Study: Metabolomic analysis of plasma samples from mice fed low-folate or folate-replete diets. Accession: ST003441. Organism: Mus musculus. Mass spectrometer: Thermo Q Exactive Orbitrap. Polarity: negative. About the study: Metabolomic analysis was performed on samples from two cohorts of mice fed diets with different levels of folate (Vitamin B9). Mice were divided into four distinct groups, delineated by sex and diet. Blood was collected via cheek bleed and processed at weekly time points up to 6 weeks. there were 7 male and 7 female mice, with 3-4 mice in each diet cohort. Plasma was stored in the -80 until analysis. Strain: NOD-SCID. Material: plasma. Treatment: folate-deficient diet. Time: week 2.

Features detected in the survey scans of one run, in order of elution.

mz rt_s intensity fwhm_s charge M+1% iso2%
277.112 132 2.5e5 6 - - -
285.171 132 2.0e5 5 - - -
246.099 132 2.0e5 5 - - -
189.114 132 2.0e5 6 - - -
335.118 132 2.0e5 5 - - -
99.009 132 1.9e5 5 - - -
313.203 132 1.6e5 18 - - -
207.013 132 1.4e5 12 - - -
363.219 132 1.3e5 16 - - -
166.052 132 1.2e5 21 - - -
301.112 132 1.1e5 6 - - -
323.093 132 1.0e5 6 - - -
201.077 132 9.9e4 10 - - -
215.093 132 9.1e4 21 - - -
271.156 132 8.5e4 6 - - -
213.077 132 8.5e4 14 - - -
227.093 132 8.5e4 14 - - -
271.119 132 8.3e4 8 - - -
217.109 132 8.2e4 7 - - -
315.182 132 7.7e4 5 - - -
236.093 133 4.1e5 8 - - -
825.739 133 3.4e5 8 3 138 -
429.178 133 2.1e5 7 - - -
826.742 133 1.8e5 6 - - -
491.339 133 1.6e5 6 - - -
214.085 133 1.5e5 6 - - -
400.199 133 1.3e5 6 - - -
393.266 133 1.1e5 9 - - -
246.208 133 1.0e5 7 - - -
673.485 133 6.5e4 18 - - -
202.109 134 3.2e5 13 - - -
261.135 134 8.6e4 7 - - -
135.045 134 6.9e4 64 - - -
134.047 134 5.3e4 124 - - -
295.131 135 4.7e5 12 1 14 -
163.040 135 1.7e5 14 - - -
164.072 135 1.2e5 16 - - -
294.135 135 8.8e4 8 - - -
226.018 136 1.1e5 9 - - -
216.109 136 6.4e4 8 - - -
858.528 136 6.2e4 44 - - -
861.556 136 4.3e4 59 - - -
239.060 137 2.4e5 16 - - -
182.046 137 2.0e5 14 - - -
242.050 137 1.8e5 13 - - -
116.929 137 1.4e5 81 - - -
143.916 137 7.2e4 8 - - -
390.054 137 6.3e4 13 - - -
329.192 137 5.5e4 28 - - -
138.056 137 4.7e4 14 - - -
105.056 137 4.2e4 12 - - -
90.954 139 9.2e4 21 - - -
278.226 139 5.0e4 11 - - -
152.036 139 4.7e4 25 - - -
197.049 139 3.8e4 6 - - -
232.024 140 9.7e4 13 - - -
129.061 140 7.0e4 13 - - -
784.591 140 5.1e4 22 - - -
199.007 141 1.0e5 14 - - -
146.025 141 1.0e5 19 - - -
144.046 141 8.5e4 13 - - -
213.964 141 4.6e4 8 - - -
310.130 141 4.0e4 11 - - -
203.002 142 1.4e5 11 - - -
249.136 142 3.8e4 12 - - -
130.088 143 1.3e5 33 - - -
219.172 143 4.2e4 15 - - -
93.034 144 4.0e5 7 - - -
125.900 144 1.5e5 22 - - -
172.975 144 3.7e4 8 - - -
79.957 146 1.6e5 7 - - -
222.027 146 1.3e5 32 - - -
173.102 146 9.1e4 39 - - -
695.469 147 4.0e4 27 - - -
173.991 148 3.4e5 12 - - -
94.069 148 6.0e4 36 - - -
126.056 148 3.7e4 7 - - -
137.025 149 3.1e5 12 - - -
79.957 149 2.0e5 7 - - -
149.001 149 1.4e5 13 - - -
188.003 149 7.0e4 13 - - -
721.484 149 5.0e4 41 - - -
164.036 149 4.2e4 19 - - -
151.040 150 2.5e5 25 1 11 -
248.974 151 1.0e5 223 - - -
172.930 151 7.4e4 9 - - -
136.017 151 7.0e4 11 - - -
173.082 151 4.0e4 52 - - -
227.998 153 1.5e5 13 - - -
213.186 153 4.7e4 113 - - -
221.119 153 3.8e4 99 - - -
187.062 154 9.8e4 25 - - -
125.061 154 4.7e4 39 - - -
159.067 154 4.7e4 88 - - -
171.013 155 1.1e5 17 - - -
74.991 155 8.5e4 15 - - -
167.002 155 7.0e4 11 - - -
147.045 155 5.0e4 29 - - -
180.034 155 3.7e4 15 - - -
131.072 156 3.6e5 27 - - -
245.049 156 5.4e4 8 - - -
92.022 156 4.6e4 29 - - -
242.177 157 4.1e5 8 1 13 -
307.065 157 4.1e4 8 - - -
498.290 157 3.7e4 7 - - -
165.056 159 3.1e5 20 - - -
212.003 159 6.5e4 9 - - -
277.076 159 5.4e4 32 - - -
202.018 160 7.7e4 9 - - -
249.023 161 4.6e5 11 1 12 -
74.025 162 9.0e4 32 - - -
252.010 162 4.1e4 9 - - -
148.041 162 4.0e4 14 - - -
213.044 163 2.7e5 15 1 11 -
181.992 163 8.9e4 9 - - -
194.906 164 2.0e5 64 - - -
204.125 164 1.9e5 17 - - -
98.025 164 1.5e5 26 - - -
248.006 164 5.7e4 11 - - -
402.103 164 4.3e4 21 - - -
203.083 166 5.2e4 18 - - -
366.033 167 1.3e5 17 - - -
173.987 167 1.3e5 11 - - -
194.943 167 4.9e4 6 - - -
158.083 168 3.0e5 31 - - -
376.038 168 1.4e5 23 - - -
143.072 168 1.2e5 74 - - -
167.837 168 6.6e4 27 - - -
94.983 168 5.3e4 17 - - -
92.026 168 3.9e4 120 - - -
143.035 169 3.4e5 33 - - -
169.834 169 6.3e4 31 - - -
220.065 169 5.5e4 27 - - -
205.109 169 4.9e4 26 - - -
242.013 169 4.1e4 15 - - -
226.018 170 8.1e4 11 - - -
112.041 172 2.3e5 32 - - -
183.078 172 8.1e4 17 - - -
241.120 172 7.7e4 45 - - -
195.906 172 4.0e4 62 - - -
178.966 174 7.6e4 10 - - -
215.998 175 8.0e4 11 - - -
204.982 175 5.0e4 10 - - -
194.050 176 8.1e4 18 - - -
233.104 176 6.4e4 45 - - -
279.996 178 3.0e5 11 1 8 8
91.055 178 6.6e4 16 - - -
192.051 178 4.7e4 19 - - -
241.956 179 5.3e4 20 - - -
491.339 179 4.1e4 24 - - -
242.954 179 3.8e4 16 - - -
125.036 180 4.6e5 14 1 6 10
249.089 180 1.3e5 25 - - -
188.093 180 1.1e5 27 - - -
156.067 180 1.1e5 30 - - -
429.178 180 5.9e4 16 - - -
224.093 180 4.9e4 44 - - -
98.949 180 4.6e4 6 - - -
183.034 181 1.5e5 18 - - -
134.061 181 8.5e4 19 - - -
241.083 181 6.0e4 16 - - -
341.125 181 5.3e4 26 - - -
400.199 181 3.7e4 18 - - -
121.041 182 1.7e5 11 - - -
142.051 182 6.6e4 26 - - -
133.087 182 5.9e4 37 - - -
352.017 182 5.3e4 13 - - -
198.069 182 3.9e4 16 - - -
144.046 184 2.1e5 19 - - -
244.029 184 9.8e4 11 - - -
294.135 184 5.7e4 19 - - -
342.114 184 5.5e4 31 - - -
364.020 184 4.0e4 16 - - -
185.057 184 3.9e4 38 - - -
148.044 184 3.7e4 19 - - -
188.036 185 2.7e5 14 1 11 -
275.096 185 6.2e4 30 - - -
196.029 185 4.4e4 16 - - -
337.040 185 4.3e4 16 - - -
192.982 186 6.7e4 11 - - -
189.078 186 4.5e4 37 - - -
201.114 187 1.3e5 29 - - -
273.092 187 4.6e4 39 - - -
275.104 187 3.9e4 18 - - -
419.059 188 8.8e4 17 - - -
232.029 188 4.1e4 11 - - -
138.020 190 3.4e5 14 1 7 -
263.060 190 1.9e5 18 1 12 -
272.884 190 5.4e4 56 - - -
246.008 190 5.2e4 12 - - -
321.148 191 2.8e5 20 1 17 -
146.062 191 4.1e4 14 - - -
156.046 192 5.6e4 16 - - -
265.120 192 5.2e4 24 - - -
118.059 192 3.8e4 26 - - -
151.052 193 2.5e5 12 - - -
218.046 193 1.1e5 13 - - -
124.041 193 7.0e4 13 - - -
411.091 193 3.8e4 62 - - -
153.067 193 3.7e4 71 - - -
